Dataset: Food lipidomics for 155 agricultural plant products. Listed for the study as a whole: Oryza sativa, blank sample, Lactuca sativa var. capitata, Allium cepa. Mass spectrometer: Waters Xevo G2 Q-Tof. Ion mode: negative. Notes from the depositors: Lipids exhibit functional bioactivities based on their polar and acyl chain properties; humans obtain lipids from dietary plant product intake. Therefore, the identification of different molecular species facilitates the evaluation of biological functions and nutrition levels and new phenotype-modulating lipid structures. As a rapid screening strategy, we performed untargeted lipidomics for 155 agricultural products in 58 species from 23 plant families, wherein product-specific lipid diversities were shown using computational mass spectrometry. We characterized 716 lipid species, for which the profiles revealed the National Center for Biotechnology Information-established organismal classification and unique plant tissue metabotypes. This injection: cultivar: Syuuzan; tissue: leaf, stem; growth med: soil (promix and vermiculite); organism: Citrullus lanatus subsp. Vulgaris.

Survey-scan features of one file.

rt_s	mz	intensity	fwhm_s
193	137.0070	2.1e2	8
194	938.4232	4.7e2	3
194	906.6284	3.2e2	5
194	923.6151	7.2e2	3
194	144.8797	2.9e2	8
196	800.5490	6.9e2	5
196	884.5678	3.3e2	5
196	320.7148	2.2e2	6
197	636.4155	6.8e2	4
197	907.5457	5.1e2	4
197	971.5408	3.7e2	4
197	795.5317	2.2e2	6
198	943.5207	7.1e2	4
198	945.5430	2.7e2	4
198	860.5572	7.7e2	4
198	861.5744	3.2e2	3
198	912.5821	2.0e2	5
199	199.8037	4.4e2	3
199	195.8088	4.0e2	5
200	665.4231	3.6e2	4
200	101.9314	2.5e2	3
200	923.6017	3.5e2	3
200	669.4546	7.1e2	17
200	693.4543	3.9e2	3
200	746.5130	2.2e2	3
201	150.0682	2.6e2	3
201	1143.6336	5.7e2	4
201	121.0375	2.9e2	5
202	824.5453	7.0e2	5
202	674.4646	4.1e2	4
202	322.7174	3.0e2	2
202	636.4580	2.5e2	5
202	1133.5894	2.2e2	2
202	936.6032	3.9e2	5
202	651.4521	3.2e2	5
202	910.5657	2.4e2	5
203	979.5674	5.8e2	4
203	787.5140	4.6e2	6
203	959.5305	3.1e2	6
203	937.6292	2.7e2	3
203	691.4230	2.3e2	4
204	787.4904	3.4e2	5
204	826.5718	2.3e2	7
206	195.8119	6.0e2	5
206	320.7193	2.1e2	3
206	136.0519	3.0e2	2
207	199.8074	4.9e2	6
207	255.8217	2.6e2	3
207	635.4555	7.6e2	8
207	197.8062	6.1e2	6
207	636.4468	5.9e2	3
207	735.4796	3.2e2	2
207	625.4240	3.2e2	1
207	134.0358	3.0e2	8
207	695.4793	2.9e2	4
207	848.5681	5.2e2	2
207	948.5560	4.9e2	2
207	1023.5191	2.0e2	2
208	684.5033	4.3e2	2
208	980.5547	4.1e2	4
208	909.5586	3.8e2	5
208	142.8804	2.6e2	3
208	766.4703	2.4e2	3
208	712.4906	2.4e2	3
208	691.4299	4.8e2	2
208	219.8450	4.8e2	5
208	671.4607	3.9e2	5
208	646.4777	2.0e2	4
208	999.5564	5.3e2	2
208	567.4211	4.0e2	1
208	144.9239	1.9e2	5
208	808.5079	6.7e2	2
208	568.4208	3.7e2	3
208	888.6076	3.4e2	2
209	761.4912	7.3e2	3
210	322.7132	2.7e2	20
213	1000.5737	6.5e2	7
213	862.5712	5.5e2	10
213	973.5439	5.5e2	8
215	1025.5750	4.1e2	7
219	1521.0246	6.0e2	10
221	693.4567	7.1e2	17
221	180.8429	4.6e2	13
221	756.4737	4.1e2	9
222	789.5193	3.5e2	15
228	816.5280	7.6e2	9
228	764.5298	3.4e2	10
230	1485.0256	2.7e2	15
238	1000.6316	4.3e2	14
240	1527.0586	4.1e2	8
240	771.5141	3.5e2	16
242	700.4956	6.6e2	8
242	848.4432	5.5e2	12
244	810.5395	4.6e2	12
244	741.5060	3.7e2	12
244	734.4993	3.0e2	8
246	100.9336	5.7e2	20
248	130.0406	4.0e2	8
248	764.5340	7.3e2	12
248	852.5708	7.0e2	8
248	299.2017	3.3e2	10
248	829.5891	2.6e2	5
249	812.5525	4.6e2	8
249	775.5454	3.0e2	5
251	726.5130	4.6e2	5
251	699.5039	3.0e2	13
251	1558.1033	2.9e2	11
251	1562.1289	2.6e2	8
252	1505.0875	7.7e2	10
252	134.0362	3.1e2	11
252	794.5395	3.0e2	12
254	1495.0719	7.6e2	8
255	773.5315	4.7e2	10
255	863.5740	4.7e2	5
255	485.2891	3.6e2	8
255	891.4193	2.9e2	11
257	847.4589	6.4e2	9
257	1492.0662	3.3e2	10
259	1507.1085	7.5e2	7
259	817.5324	3.3e2	9
259	124.0533	2.7e2	13
260	845.5672	6.3e2	7
260	144.8813	3.1e2	20
260	693.4370	2.2e2	5
261	820.5385	3.4e2	9
261	719.4992	3.4e2	11
261	866.5814	2.8e2	6
261	844.5629	2.7e2	19
262	812.5554	6.6e2	5
262	1526.1096	6.6e2	4
262	880.5297	2.0e2	14
264	854.5884	7.4e2	7
264	1524.0941	6.7e2	6
264	769.5650	5.0e2	6
265	768.5646	5.7e2	11
265	842.5996	4.3e2	7
265	761.5493	3.7e2	6
265	889.5913	2.7e2	9
266	837.5812	7.6e2	4
266	671.4689	3.2e2	9
266	1588.1275	2.4e2	8
267	935.5303	3.8e2	6
268	827.5742	6.4e2	7
268	975.5375	4.0e2	8
269	195.8118	7.4e2	8
269	1015.5453	5.9e2	6
269	1594.0087	5.9e2	10
269	1096.3887	5.5e2	5
269	1004.4677	5.5e2	5
269	972.5119	5.1e2	7
269	1045.5310	3.6e2	5
269	987.5261	3.4e2	6
270	996.5130	5.4e2	8
270	199.8047	5.1e2	6
271	1086.3681	6.0e2	4
271	1063.5027	3.8e2	6
271	1041.5612	2.0e2	7
273	1597.0396	2.6e2	8
273	977.5362	2.2e2	8
273	794.5562	3.2e2	9
273	1049.5471	3.1e2	6
273	1026.5356	2.5e2	7
275	939.5509	6.4e2	8
275	669.4531	3.0e2	5
275	749.5304	2.6e2	11
275	299.1924	2.2e2	9
275	924.6320	2.1e2	6
275	137.0128	2.0e2	10
277	834.6096	2.9e2	6
277	671.4700	2.9e2	7
277	813.5639	2.4e2	6
278	852.6086	4.7e2	7
278	966.6460	4.0e2	6
278	869.6081	3.6e2	4
278	745.5635	3.5e2	9
278	148.0509	2.2e2	11
279	800.5485	6.8e2	14
279	869.5898	4.5e2	8
279	584.5381	3.8e2	6
279	142.8854	2.4e2	13
280	768.5558	7.3e2	5
280	814.5616	4.9e2	5
280	716.5286	4.2e2	3
280	898.5888	4.2e2	4
281	1005.6193	3.5e2	6
281	791.5374	3.4e2	3
281	858.5930	2.2e2	4
281	762.6034	6.4e2	6
281	826.5627	5.3e2	4
281	793.5443	3.8e2	5
281	933.5078	3.7e2	9
281	695.5028	2.8e2	5
281	870.6159	2.8e2	7
281	142.8807	2.0e2	5
281	781.6184	1.9e2	6
282	821.5812	7.6e2	5
282	819.5609	6.2e2	2
282	944.5699	4.4e2	7
282	844.6122	4.3e2	2
282	693.4525	3.0e2	5
